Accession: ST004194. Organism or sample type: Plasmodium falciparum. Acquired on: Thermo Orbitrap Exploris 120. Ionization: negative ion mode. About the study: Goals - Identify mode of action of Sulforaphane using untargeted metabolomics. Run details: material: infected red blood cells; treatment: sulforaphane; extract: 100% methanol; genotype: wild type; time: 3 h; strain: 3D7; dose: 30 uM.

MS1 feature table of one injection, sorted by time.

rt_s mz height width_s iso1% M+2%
281 672.630 1.0e5 67 - -
281 780.590 8.5e4 73 - -
281 675.649 7.9e4 60 - -
282 648.631 6.0e5 85 - -
282 283.256 1.5e5 12 - -
282 632.635 9.6e4 64 - -
285 987.755 1.4e5 70 34 -
285 634.651 8.1e4 71 - -
286 649.634 3.3e5 85 - -
286 674.646 1.5e5 77 - -
286 863.621 1.0e5 42 - -
287 1038.783 1.2e5 66 - -
287 1034.751 6.3e4 81 - -
288 279.191 7.7e4 33 - -
291 415.183 8.0e4 55 - -
292 1012.767 4.9e5 92 82 -
292 862.618 1.5e5 65 - -
292 255.226 6.5e4 35 - -
292 75.010 2.5e5 9 - -
294 92.022 7.4e4 96 - -
295 752.558 1.1e5 13 - -
298 1015.786 9.9e4 80 - -
299 185.112 6.3e4 59 - -
301 1039.794 1.9e5 70 51 -
303 77.013 2.3e5 68 - -
303 88.040 1.0e5 119 - -
303 93.021 6.7e4 18 - -
304 279.191 6.6e4 7 - -
305 752.558 8.3e4 14 - -
306 642.576 1.1e5 71 - -
306 283.256 1.0e5 9 - -
315 93.020 7.5e4 11 - -
316 752.558 6.7e4 8 - -
317 87.617 1.2e5 28 - -
317 283.256 8.9e4 13 - -
317 203.129 6.5e4 26 - -
318 108.996 1.4e5 63 - -
318 98.025 1.3e5 58 - -
323 185.155 8.0e4 107 - -
323 93.020 7.5e4 16 - -
323 235.170 6.5e4 29 - -
326 165.041 3.3e5 329 - -
327 641.573 2.5e5 68 - -
327 103.999 9.6e4 71 - -
327 127.897 7.0e4 36 - -
328 114.936 6.9e5 9 - -
328 125.899 8.9e4 52 - -
328 293.165 7.7e4 47 - -
328 240.059 6.5e4 114 - -
330 73.029 1.4e5 193 - -
330 194.869 7.4e4 40 - -
331 212.835 8.7e4 15 - -
332 130.931 5.4e5 36 - -
332 132.929 2.5e5 34 - -
332 283.256 9.5e4 20 - -
332 255.242 6.3e4 45 - -
334 196.867 9.8e4 17 - -
335 277.194 6.5e4 27 - -
335 84.991 6.4e4 12 - -
335 306.219 4.7e5 88 11 -
335 123.902 4.6e5 37 - -
335 206.163 7.1e4 40 - -
336 903.610 6.7e4 14 - -
337 313.078 1.9e5 78 - -
337 279.191 8.9e4 22 - -
337 209.095 6.4e4 25 - -
338 220.147 1.4e5 55 - -
338 725.494 6.4e4 28 - -
339 133.087 2.1e5 9 - -
339 189.132 1.1e5 45 - -
339 233.155 7.9e4 67 - -
339 481.332 6.5e4 36 - -
340 205.160 3.9e5 58 - -
340 277.145 1.1e5 59 - -
340 250.145 7.6e4 28 - -
341 214.833 8.1e4 32 - -
342 390.273 6.7e4 50 - -
342 93.020 6.6e4 5 - -
343 393.769 3.0e5 40 - -
343 125.900 1.8e5 25 - -
343 76.970 1.2e5 25 - -
343 293.165 7.9e4 11 - -
343 182.009 6.9e4 23 - -
344 309.175 7.9e4 25 - -
345 91.030 4.8e5 13 - -
345 87.617 1.7e5 26 - -
345 307.211 1.5e5 67 - -
345 883.534 1.2e5 73 - -
345 293.195 3.0e5 67 - -
345 77.014 7.5e4 8 - -
346 175.097 1.4e5 15 - -
346 285.134 1.3e5 44 - -
346 93.020 7.5e4 15 - -
347 806.498 9.9e4 41 - -
347 236.125 9.0e4 49 - -
348 293.186 8.3e4 9 - -
349 392.761 1.6e5 26 - -
350 661.395 6.7e4 38 - -
351 221.082 4.5e5 64 - -
351 230.155 9.5e4 43 - -
